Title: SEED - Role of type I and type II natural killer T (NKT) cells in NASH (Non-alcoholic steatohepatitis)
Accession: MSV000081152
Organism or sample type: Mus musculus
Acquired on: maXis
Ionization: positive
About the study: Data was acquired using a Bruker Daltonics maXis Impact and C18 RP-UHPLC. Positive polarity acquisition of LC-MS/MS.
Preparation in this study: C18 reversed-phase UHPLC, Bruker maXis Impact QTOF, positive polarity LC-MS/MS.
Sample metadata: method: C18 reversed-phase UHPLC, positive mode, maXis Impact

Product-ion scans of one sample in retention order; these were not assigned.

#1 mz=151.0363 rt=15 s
mzs = [68.9824, 82.0144, 86.9932, 87.9945, 88.9901, 96.9884, 100.0250, 105.0040, 106.0042, 107.0008, 110.0085, 118.0348, 123.0141, 124.0157, 125.0106, 128.0208, 129.0218, 146.0311]
intensities = [20, 20, 83, 12, 16, 20, 16, 100, 16, 9, 15, 19, 47, 11, 7, 44, 10, 29]

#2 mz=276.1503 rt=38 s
mzs = [84.0438, 84.9611, 86.0969, 110.0706, 175.1123, 188.9707, 198.9340, 198.9588, 212.9190, 213.9242, 214.1452, 216.9413, 234.0142, 234.9525, 236.9478, 252.0201, 252.9635, 253.9639, 270.0351]
intensities = [7, 9, 12, 7, 5, 6, 7, 5, 6, 7, 5, 25, 6, 100, 10, 8, 47, 5, 13]

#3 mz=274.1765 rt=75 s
mzs = [86.0964, 157.1338, 170.9597, 188.9713, 198.9319, 216.9415, 232.9310, 234.9518, 235.9470, 248.9467, 252.9625, 269.9210]
intensities = [29, 21, 4, 5, 7, 12, 5, 100, 4, 8, 13, 5]

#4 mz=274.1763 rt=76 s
mzs = [86.0966, 118.9900, 157.1341, 198.9291, 216.9399, 234.9523, 235.9488, 248.9416, 252.9621, 262.9398, 269.9164]
intensities = [34, 5, 10, 14, 16, 100, 7, 5, 33, 5, 5]

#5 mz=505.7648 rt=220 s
mzs = [86.0966, 120.0812, 121.0839, 129.1036, 147.1136, 199.1079, 215.1390, 227.1037, 249.1262, 258.1440, 267.1504, 268.1534, 276.1564, 277.1188, 373.2097, 374.2117, 474.2568]
intensities = [5, 100, 9, 4, 8, 11, 10, 10, 6, 7, 21, 4, 6, 10, 30, 6, 8]

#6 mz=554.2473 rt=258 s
mzs = [86.0959, 110.0711, 120.0809, 159.0957, 187.1461, 229.1550, 267.1131, 518.2233, 536.2323, 537.2424, 538.2428, 554.2478]
intensities = [16, 5, 16, 12, 7, 11, 5, 5, 17, 11, 6, 100]

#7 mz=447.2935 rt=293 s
mzs = [355.2663, 444.2575, 445.2608, 447.2924]
intensities = [2, 1, 2, 100]

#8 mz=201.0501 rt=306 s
mzs = [122.9511, 140.9608, 157.9738, 158.9727, 168.9669, 173.0401, 174.9831, 175.9736, 176.9814, 177.9808, 194.9903]
intensities = [9, 9, 6, 16, 6, 10, 9, 5, 100, 6, 23]

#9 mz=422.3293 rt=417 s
mzs = [85.0307, 145.1041, 147.1169, 165.1297, 171.1201, 201.1644, 213.1665, 309.2578, 325.2585, 326.2587, 327.2655, 335.2361, 337.2060, 353.2495, 355.2242, 355.2627, 371.2620, 372.2632]
intensities = [19, 36, 30, 22, 29, 19, 19, 43, 95, 36, 21, 23, 72, 22, 57, 18, 100, 22]

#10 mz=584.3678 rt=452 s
mzs = [531.3074, 543.3443, 549.3206, 559.2982, 561.3524, 562.3546, 563.3543, 579.3638, 580.3630]
intensities = [9, 6, 4, 6, 100, 40, 6, 43, 17]

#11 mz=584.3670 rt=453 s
mzs = [531.3049, 559.2987, 561.3506, 562.3539, 563.3544, 579.3638, 580.3670, 581.3649]
intensities = [4, 5, 100, 28, 9, 37, 14, 5]

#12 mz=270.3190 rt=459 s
mzs = [71.0845, 85.1020, 270.3192]
intensities = [4, 13, 100]

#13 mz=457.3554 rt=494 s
mzs = [457.2883, 457.3534]
intensities = [16, 100]

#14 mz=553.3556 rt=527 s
mzs = [87.0455, 223.0681, 355.0843, 530.3532, 550.6401, 551.6422, 553.3550]
intensities = [16, 6, 6, 6, 13, 12, 100]

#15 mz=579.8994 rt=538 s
mzs = [87.0467, 308.9086, 559.3856]
intensities = [100, 18, 23]

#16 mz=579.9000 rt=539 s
mzs = [87.0455, 475.2955, 559.3748, 559.8728]
intensities = [100, 18, 47, 21]

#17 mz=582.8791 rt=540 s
mzs = [87.0470, 226.9585, 559.3333, 559.3697, 559.8745, 582.8801]
intensities = [25, 5, 5, 6, 13, 100]

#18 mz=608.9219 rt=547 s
mzs = [87.0466, 588.4001]
intensities = [100, 17]

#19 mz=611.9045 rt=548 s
mzs = [87.0460, 203.1344, 341.1915, 588.3963, 588.9122, 611.9030]
intensities = [36, 8, 4, 8, 6, 100]

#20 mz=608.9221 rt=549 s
mzs = [87.0462, 115.0793, 200.1271, 203.1312, 261.1737, 341.1990, 399.2416, 417.2512, 475.3049, 588.4000, 588.8896, 607.3057]
intensities = [100, 11, 10, 16, 14, 13, 8, 13, 10, 28, 11, 9]

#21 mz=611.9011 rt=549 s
mzs = [87.0455, 203.1336, 588.4036, 588.9026, 589.3995, 591.3936, 611.9011]
intensities = [25, 6, 12, 7, 3, 4, 100]

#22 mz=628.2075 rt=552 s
mzs = [73.0495, 167.0597, 223.0694, 224.0696, 225.0513, 227.0485, 281.0576, 285.0161, 286.0164, 287.0146, 298.0930, 299.0686, 300.0720, 301.0627, 303.0252, 308.9101, 355.0792, 356.0804, 357.0767, 359.0336, 360.0341, 361.0312, 371.1092, 372.1115, 373.0999, 429.1013, 430.0921, 445.1295]
intensities = [10, 12, 50, 16, 22, 4, 12, 32, 12, 6, 6, 58, 16, 8, 5, 5, 100, 39, 22, 20, 6, 7, 22, 12, 7, 11, 6, 6]

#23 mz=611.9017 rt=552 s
mzs = [87.0463, 223.0703, 285.0120, 341.2007, 355.0811, 356.0752, 371.1070, 372.1086, 417.2587, 475.2987, 588.4039, 611.9031]
intensities = [18, 8, 10, 9, 10, 10, 7, 5, 6, 6, 16, 100]

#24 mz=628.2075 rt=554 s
mzs = [73.0493, 91.0603, 149.0496, 167.0592, 223.0694, 224.0684, 225.0485, 226.0491, 227.0448, 267.0032, 281.0580, 285.0158, 286.0161, 287.0129, 297.0883, 299.0683, 300.0714, 355.0772, 356.0779, 357.0747, 359.0362, 360.0393, 361.0297, 371.1105, 372.1109, 429.0991, 430.0977, 445.1300]
intensities = [7, 6, 5, 13, 69, 11, 33, 8, 5, 9, 10, 47, 8, 11, 10, 63, 16, 100, 36, 19, 30, 11, 6, 24, 10, 14, 5, 5]

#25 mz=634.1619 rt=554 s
mzs = [158.9692, 223.0650, 224.0740, 225.0480, 225.0724, 285.0201, 300.0707, 301.0668, 356.0785, 357.0729, 358.0773, 359.0710, 373.1018, 632.4188, 634.1635]
intensities = [12, 17, 6, 8, 7, 9, 9, 11, 8, 18, 15, 6, 8, 10, 100]

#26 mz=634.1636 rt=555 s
mzs = [87.0454, 91.0596, 158.9683, 184.8911, 223.0699, 224.0675, 225.0518, 226.9581, 285.0121, 287.0185, 288.0164, 299.0733, 300.0712, 301.0654, 302.0634, 355.0794, 356.0758, 357.0748, 358.0807, 359.0337, 632.4131, 634.1634]
intensities = [21, 8, 13, 8, 14, 8, 10, 19, 9, 10, 9, 11, 11, 8, 9, 10, 10, 29, 23, 8, 8, 100]

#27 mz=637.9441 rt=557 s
mzs = [87.0461, 117.0961, 203.1313, 226.9541, 341.2001, 460.8161, 617.4076, 617.9180, 635.1675, 636.1691]
intensities = [100, 10, 18, 10, 11, 8, 10, 12, 35, 17]

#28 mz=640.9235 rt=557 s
mzs = [87.0462, 203.1361, 417.2596, 617.4113, 617.9235, 640.9238]
intensities = [16, 5, 4, 13, 8, 100]

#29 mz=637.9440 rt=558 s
mzs = [87.0459, 88.0479, 117.0964, 158.9688, 200.1243, 203.1330, 226.9581, 261.1760, 322.8708, 341.2007, 359.2207, 390.8623, 458.8532, 475.2957, 617.4218, 617.9218, 635.1631, 636.1639]
intensities = [100, 9, 6, 9, 11, 17, 22, 10, 6, 6, 6, 7, 7, 6, 17, 8, 15, 8]

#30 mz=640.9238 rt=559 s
mzs = [87.0461, 88.0491, 117.0931, 145.0892, 200.1265, 203.1342, 261.1746, 341.1991, 388.8527, 399.2371, 417.2477, 475.2966, 617.4205, 617.9184, 640.9246]
intensities = [21, 3, 2, 3, 2, 5, 4, 3, 2, 2, 3, 3, 7, 7, 100]

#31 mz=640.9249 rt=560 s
mzs = [87.0464, 200.1251, 203.1292, 261.1742, 341.2031, 417.2519, 458.8557, 460.8231, 475.3001, 533.3421, 588.3994, 592.3824, 617.4162, 617.9249, 618.4252, 640.9247]
intensities = [36, 4, 5, 3, 4, 3, 3, 2, 3, 3, 2, 3, 10, 6, 3, 100]

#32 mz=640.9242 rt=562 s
mzs = [87.0461, 145.0919, 261.1848, 390.8666, 475.2961, 591.3668, 617.4242, 617.9275, 640.9263]
intensities = [39, 6, 4, 5, 4, 4, 8, 10, 100]

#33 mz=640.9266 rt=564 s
mzs = [87.0459, 203.1349, 322.8756, 390.8715, 528.8073, 617.4203, 617.9143, 640.9266]
intensities = [34, 10, 7, 7, 6, 10, 8, 100]

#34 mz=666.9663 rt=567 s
mzs = [81.0329, 87.0462, 88.0515, 117.0938, 145.0901, 175.1392, 203.1332, 341.2057, 475.3033, 599.4361, 646.4454, 646.9373]
intensities = [7, 100, 7, 17, 10, 8, 34, 8, 9, 9, 20, 7]

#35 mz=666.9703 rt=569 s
mzs = [87.0461, 88.0476, 117.0940, 145.0860, 157.1275, 175.1369, 200.1277, 203.1309, 204.1372, 233.1832, 261.1754, 359.2101, 417.2620, 515.3377, 533.3387, 591.3880, 631.4179, 646.4368, 646.9409, 647.4348, 663.4333]
intensities = [100, 6, 6, 5, 6, 8, 9, 20, 6, 9, 9, 7, 10, 5, 5, 7, 7, 13, 15, 5, 5]

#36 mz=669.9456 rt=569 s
mzs = [81.0348, 87.0465, 88.0498, 145.0918, 203.1347, 229.1499, 261.1725, 319.2190, 341.1996, 359.2119, 417.2581, 646.4437, 646.9417, 647.4425, 649.4277, 669.9477]
intensities = [2, 27, 2, 2, 2, 2, 3, 2, 2, 2, 4, 8, 5, 2, 3, 100]

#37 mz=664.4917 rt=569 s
mzs = [87.0460, 88.0503, 117.0944, 145.0879, 175.1395, 203.1316, 261.1736, 341.1991, 417.2548, 475.2961, 533.3475, 646.4398, 649.4335]
intensities = [100, 6, 13, 9, 12, 25, 7, 8, 7, 6, 9, 9, 6]

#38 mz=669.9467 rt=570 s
mzs = [87.0465, 117.0935, 145.0908, 158.9690, 200.1252, 203.1342, 204.1359, 226.9547, 261.1775, 313.2081, 341.2028, 359.2104, 399.2566, 417.2550, 458.3022, 533.3474, 591.3859, 617.4216, 617.9310, 631.4246, 646.4429, 646.9446, 647.4470, 649.4310, 669.9474]
intensities = [29, 2, 2, 3, 2, 5, 2, 2, 2, 2, 2, 2, 2, 3, 2, 2, 2, 2, 2, 2, 10, 5, 3, 3, 100]

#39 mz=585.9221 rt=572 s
mzs = [99.0826, 157.1275, 158.9688, 565.3981, 582.3879, 582.8746, 583.3987]
intensities = [40, 63, 37, 54, 69, 100, 59]

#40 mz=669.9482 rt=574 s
mzs = [87.0456, 145.0909, 203.1344, 475.2931, 646.4380, 646.9407, 647.4408, 667.1094, 669.9511]
intensities = [29, 6, 8, 4, 6, 6, 7, 5, 100]

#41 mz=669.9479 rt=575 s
mzs = [87.0471, 145.0893, 158.9696, 261.1768, 417.2583, 458.2917, 475.2964, 646.4498, 646.9420, 669.9485]
intensities = [20, 5, 6, 5, 5, 4, 4, 8, 8, 100]

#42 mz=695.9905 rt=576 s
mzs = [81.0330, 87.0463, 117.0956, 145.0885, 175.1377, 203.1326, 226.9556, 261.1728, 341.2037, 591.3882, 675.4697, 675.9714]
intensities = [7, 100, 9, 5, 10, 22, 10, 5, 6, 5, 13, 10]

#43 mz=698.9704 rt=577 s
mzs = [81.0340, 87.0460, 115.0783, 145.0918, 203.1277, 226.9595, 261.1736, 399.2474, 475.3001, 533.3446, 675.4681, 675.9705, 676.4658, 698.9707]
intensities = [3, 29, 3, 5, 3, 5, 3, 3, 4, 4, 9, 3, 3, 100]

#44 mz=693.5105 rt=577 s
mzs = [81.0319, 87.0465, 99.0822, 117.0925, 175.1363, 200.1276, 203.1326, 226.9590, 233.1851, 261.1765, 417.2502, 444.7851, 484.7784, 649.4310, 691.4708]
intensities = [9, 100, 7, 7, 11, 8, 11, 13, 8, 7, 8, 6, 7, 7, 31]

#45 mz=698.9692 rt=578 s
mzs = [81.0320, 87.0465, 145.0904, 200.1276, 203.1326, 204.1362, 226.9563, 229.1484, 255.1619, 261.1787, 319.2195, 341.2032, 359.2179, 417.2525, 475.3010, 591.4049, 649.4193, 650.4315, 675.4708, 675.9606, 676.4659, 698.9713]
intensities = [2, 32, 2, 2, 6, 1, 2, 2, 2, 2, 2, 1, 1, 3, 2, 2, 3, 1, 5, 3, 4, 100]

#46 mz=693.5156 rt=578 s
mzs = [81.0334, 87.0463, 88.0493, 99.0846, 117.0920, 145.0897, 175.1377, 203.1320, 218.9220, 226.9586, 233.1786, 261.1809, 341.2054, 399.2364, 475.2997, 533.3429, 675.4636, 690.4725, 691.4752]
intensities = [4, 100, 7, 6, 11, 12, 9, 18, 6, 18, 9, 8, 5, 5, 14, 7, 7, 6, 15]

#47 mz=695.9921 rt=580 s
mzs = [87.0463, 88.0493, 99.0830, 117.0939, 145.0913, 175.1395, 203.1332, 233.1795, 261.1758, 341.2033, 417.2537, 533.3401, 675.4625, 675.9669]
intensities = [100, 6, 8, 15, 8, 11, 21, 8, 10, 8, 9, 5, 22, 16]

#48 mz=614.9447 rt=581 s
mzs = [87.0451, 99.0823, 117.0952, 157.1293, 215.1709, 216.9316, 353.2416, 362.8370, 371.2545, 402.8314, 444.7887, 594.4181, 594.9249, 611.4095, 611.9055, 612.4027]
intensities = [49, 39, 30, 100, 29, 28, 35, 38, 30, 66, 32, 53, 48, 98, 66, 78]

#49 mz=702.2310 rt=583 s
mzs = [223.0702, 224.0674, 225.0508, 226.9567, 227.0460, 281.0537, 285.0160, 286.0202, 299.0697, 300.0733, 355.0789, 356.0817, 357.0770, 359.0373, 360.0383, 371.1090, 373.1035, 429.0999, 445.1273, 675.4612, 675.9625, 676.4728, 698.4124, 698.4684, 698.9706, 699.4741, 699.9763, 700.4681]
intensities = [23, 5, 9, 14, 6, 6, 23, 6, 42, 10, 55, 25, 15, 32, 11, 17, 6, 18, 7, 8, 6, 7, 5, 43, 100, 73, 26, 7]

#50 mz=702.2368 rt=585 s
mzs = [73.0487, 149.0498, 158.9679, 167.0587, 223.0714, 225.0474, 226.9582, 281.0628, 285.0172, 286.0224, 299.0707, 300.0729, 355.0793, 356.0803, 357.0759, 359.0388, 360.0407, 361.0316, 371.1117, 372.1153, 373.1009, 429.0992, 675.9739, 698.4689, 698.9736, 699.4747, 699.9731, 700.4714]
intensities = [10, 9, 9, 10, 39, 13, 27, 9, 22, 8, 34, 11, 82, 24, 15, 42, 10, 12, 25, 14, 9, 23, 13, 51, 100, 61, 16, 9]

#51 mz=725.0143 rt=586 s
mzs = [81.0327, 87.0470, 99.0833, 115.0781, 117.0945, 145.0882, 175.1411, 200.1274, 203.1342, 204.1385, 229.1498, 233.1815, 261.1782, 262.1815, 341.2014, 399.2509, 417.2586, 475.3032, 533.3420, 704.4896, 704.9833]
intensities = [6, 100, 9, 5, 18, 9, 7, 13, 32, 5, 6, 7, 21, 6, 9, 5, 11, 7, 7, 17, 5]
